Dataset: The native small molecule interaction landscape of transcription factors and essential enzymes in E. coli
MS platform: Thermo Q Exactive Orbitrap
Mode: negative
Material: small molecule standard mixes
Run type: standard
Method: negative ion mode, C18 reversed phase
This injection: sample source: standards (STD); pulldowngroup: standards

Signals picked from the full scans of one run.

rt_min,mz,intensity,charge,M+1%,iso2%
6.32,335.197,5.7e4,-,-,-
6.33,552.864,7.7e4,-,-,-
6.33,228.963,6.5e4,-,-,-
6.33,734.781,5.3e4,-,-,-
6.33,934.714,5.3e4,-,-,-
6.35,614.794,8.6e4,-,-,-
6.35,876.757,6.2e4,-,-,-
6.35,456.857,5.9e4,-,-,-
6.35,311.073,5.6e4,-,-,-
6.36,191.945,1.1e5,-,-,-
6.36,635.817,1.0e5,-,-,-
6.36,278.950,6.9e4,-,-,-
6.36,551.869,6.8e4,-,-,-
6.36,292.948,6.7e4,-,-,-
6.36,564.882,6.6e4,-,-,-
6.36,155.070,6.0e4,-,-,-
6.36,506.821,5.2e4,-,-,-
6.38,506.836,1.1e5,-,-,-
6.38,558.834,9.8e4,-,-,-
6.38,718.800,7.9e4,-,-,-
6.38,465.394,7.1e4,-,-,-
6.38,387.202,7.0e4,-,-,-
6.38,175.016,6.3e4,-,-,-
6.38,246.000,6.3e4,-,-,-
6.38,526.860,6.1e4,-,-,-
6.39,598.816,1.0e5,-,-,-
6.39,864.778,7.2e4,-,-,-
6.39,468.858,5.0e4,-,-,-
6.39,413.327,4.7e4,-,-,-
6.41,293.928,9.5e4,-,-,-
6.41,878.756,8.8e4,-,-,-
6.41,344.906,8.6e4,-,-,-
6.43,453.866,8.8e4,-,-,-
6.43,409.368,8.7e4,-,-,-
6.43,880.755,7.0e4,-,-,-
6.43,514.863,7.0e4,-,-,-
6.43,273.134,6.8e4,-,-,-
6.43,476.879,6.1e4,-,-,-
6.44,646.854,1.1e5,-,-,-
6.44,252.969,7.0e4,-,-,-
6.44,218.966,6.4e4,-,-,-
6.46,780.753,9.6e4,-,-,-
6.46,435.296,7.8e4,-,-,-
6.46,716.841,7.3e4,-,-,-
6.46,453.288,7.3e4,-,-,-
6.46,596.837,7.0e4,-,-,-
6.46,279.909,6.9e4,-,-,-
6.46,357.925,6.2e4,-,-,-
6.46,524.868,6.1e4,-,-,-
6.49,385.296,9.7e4,-,-,-
6.50,745.107,9.3e4,-,-,-
6.50,777.078,8.5e4,-,-,-
6.50,276.935,6.6e4,-,-,-
6.52,661.525,1.2e5,-,-,-
6.52,775.063,1.1e5,-,-,-
6.52,375.161,1.1e5,-,-,-
6.52,569.156,1.1e5,-,-,-
6.52,487.188,1.0e5,-,-,-
6.52,439.198,1.0e5,-,-,-
6.52,675.541,1.0e5,-,-,-
6.52,547.191,9.8e4,-,-,-
6.52,425.400,9.2e4,-,-,-
6.52,481.425,9.1e4,-,-,-
6.52,585.527,9.1e4,-,-,-
6.52,459.185,8.8e4,-,-,-
6.52,449.188,8.0e4,-,-,-
6.52,243.123,7.5e4,-,-,-
6.52,360.900,7.0e4,-,-,-
6.52,489.143,6.9e4,-,-,-
6.52,603.129,6.5e4,-,-,-
6.53,558.250,1.1e5,-,-,-
6.53,715.112,1.0e5,-,-,-
6.55,731.092,1.2e5,-,-,-
6.55,479.410,1.1e5,-,-,-
6.55,467.373,7.9e4,-,-,-
6.55,483.262,6.9e4,-,-,-
6.55,564.882,6.6e4,-,-,-
6.56,651.796,7.5e4,-,-,-
6.58,326.901,8.5e4,-,-,-
6.58,492.856,7.8e4,-,-,-
6.58,573.225,6.7e4,-,-,-
6.58,864.777,6.7e4,-,-,-
6.60,460.885,7.8e4,-,-,-
6.60,284.995,6.6e4,-,-,-
6.61,377.920,7.2e4,-,-,-
6.61,530.840,6.5e4,-,-,-
6.63,804.756,8.7e4,-,-,-
6.63,596.837,7.9e4,-,-,-
6.63,554.825,7.4e4,-,-,-
6.64,567.846,1.0e5,-,-,-
6.64,448.886,8.9e4,-,-,-
6.64,526.860,8.3e4,-,-,-
6.64,430.891,7.8e4,-,-,-
6.64,514.863,7.4e4,-,-,-
6.64,278.923,5.4e4,-,-,-
6.66,468.858,8.2e4,-,-,-
6.66,538.827,5.2e4,-,-,-
6.67,476.850,7.6e4,-,-,-
6.67,315.144,5.4e4,-,-,-
6.69,425.363,8.8e4,-,-,-
6.69,559.248,8.5e4,-,-,-
6.69,606.823,8.2e4,-,-,-
6.70,439.415,1.1e5,-,-,-
6.70,818.735,6.8e4,-,-,-
6.70,565.832,6.1e4,-,-,-
6.70,894.735,5.9e4,-,-,-
6.72,415.321,9.7e4,-,-,-
6.74,489.270,6.4e4,-,-,-
6.75,554.843,6.2e4,-,-,-
6.77,264.934,7.2e4,-,-,-
6.77,511.436,6.4e4,-,-,-
6.78,749.799,7.3e4,-,-,-
6.78,383.228,6.9e4,-,-,-
6.80,666.772,8.1e4,-,-,-
6.80,878.756,7.5e4,-,-,-
6.80,686.826,6.0e4,-,-,-
6.80,339.955,5.5e4,-,-,-
6.82,567.462,9.4e4,-,-,-
6.82,344.906,9.2e4,-,-,-
6.82,476.879,7.3e4,-,-,-
6.82,503.862,6.2e4,-,-,-
6.82,396.903,5.8e4,-,-,-
6.82,862.778,5.8e4,-,-,-
6.82,311.222,5.6e4,-,-,-
6.83,519.265,7.9e4,-,-,-
6.83,376.878,7.3e4,-,-,-
6.83,424.912,6.7e4,-,-,-
6.85,468.288,1.1e5,-,-,-
6.85,766.773,1.1e5,-,-,-
6.85,439.379,9.5e4,-,-,-
6.85,730.819,8.7e4,-,-,-
6.85,408.907,5.6e4,-,-,-
6.86,523.472,1.1e5,-,-,-
6.86,524.868,6.4e4,-,-,-
6.86,246.000,6.4e4,-,-,-
6.86,473.903,6.2e4,-,-,-
6.88,355.285,1.1e5,-,-,-
6.88,476.849,7.8e4,-,-,-
6.88,299.186,6.0e4,-,-,-
6.89,555.268,1.1e5,-,-,-
6.89,408.865,1.1e5,-,-,-
6.89,794.789,9.6e4,-,-,-
6.89,168.962,8.1e4,-,-,-
6.89,250.919,7.2e4,-,-,-
6.89,864.777,7.0e4,-,-,-
6.89,238.921,6.8e4,-,-,-
6.89,588.880,6.8e4,-,-,-
6.89,460.901,6.7e4,-,-,-
6.89,751.797,6.6e4,-,-,-
6.89,573.226,6.4e4,-,-,-
6.89,426.920,6.3e4,-,-,-
6.89,523.276,6.0e4,-,-,-
6.93,443.268,1.1e5,-,-,-
6.93,460.884,8.2e4,-,-,-
6.93,638.834,5.7e4,-,-,-
6.94,818.785,7.0e4,-,-,-
6.96,436.899,6.9e4,-,-,-
6.97,521.457,9.8e4,-,-,-
6.97,551.869,6.8e4,-,-,-
6.99,467.311,7.6e4,-,-,-
7.00,451.415,1.0e5,-,-,-
7.00,539.270,7.9e4,-,-,-
7.00,266.890,5.8e4,-,-,-
7.02,453.214,1.2e5,-,-,-
7.02,431.194,1.1e5,-,-,-
7.02,200.095,9.6e4,-,-,-
7.02,331.284,9.5e4,-,-,-
7.02,271.227,9.4e4,-,-,-
7.02,385.262,9.1e4,-,-,-
7.02,460.329,8.5e4,-,-,-
7.02,597.187,8.2e4,-,-,-
7.02,393.267,8.0e4,-,-,-
7.02,704.805,7.8e4,-,-,-
7.04,360.900,8.2e4,-,-,-
7.04,499.207,7.5e4,-,-,-
7.04,307.930,7.4e4,-,-,-
7.05,568.841,1.0e5,-,-,-
7.05,999.860,8.8e4,-,-,-
7.05,463.308,7.5e4,-,-,-
7.07,481.462,9.4e4,-,-,-
7.07,359.171,8.9e4,-,-,-
7.07,537.488,6.9e4,-,-,-
7.07,468.858,5.4e4,-,-,-
7.08,453.288,9.8e4,-,-,-
7.08,467.410,9.5e4,-,-,-
7.08,557.300,7.1e4,-,-,-
7.10,202.989,6.9e4,-,-,-
7.11,407.292,9.4e4,-,-,-
7.11,635.818,8.2e4,-,-,-
7.11,429.212,6.1e4,-,-,-
7.13,499.285,1.0e5,-,-,-
7.13,364.901,6.8e4,-,-,-
7.13,553.483,6.3e4,-,-,-
7.13,684.826,6.2e4,-,-,-
7.15,404.931,8.1e4,-,-,-
7.15,436.899,7.9e4,-,-,-
7.16,479.322,8.2e4,-,-,-
7.16,261.942,6.3e4,-,-,-
7.18,792.790,7.6e4,-,-,-
7.18,878.756,6.0e4,-,-,-
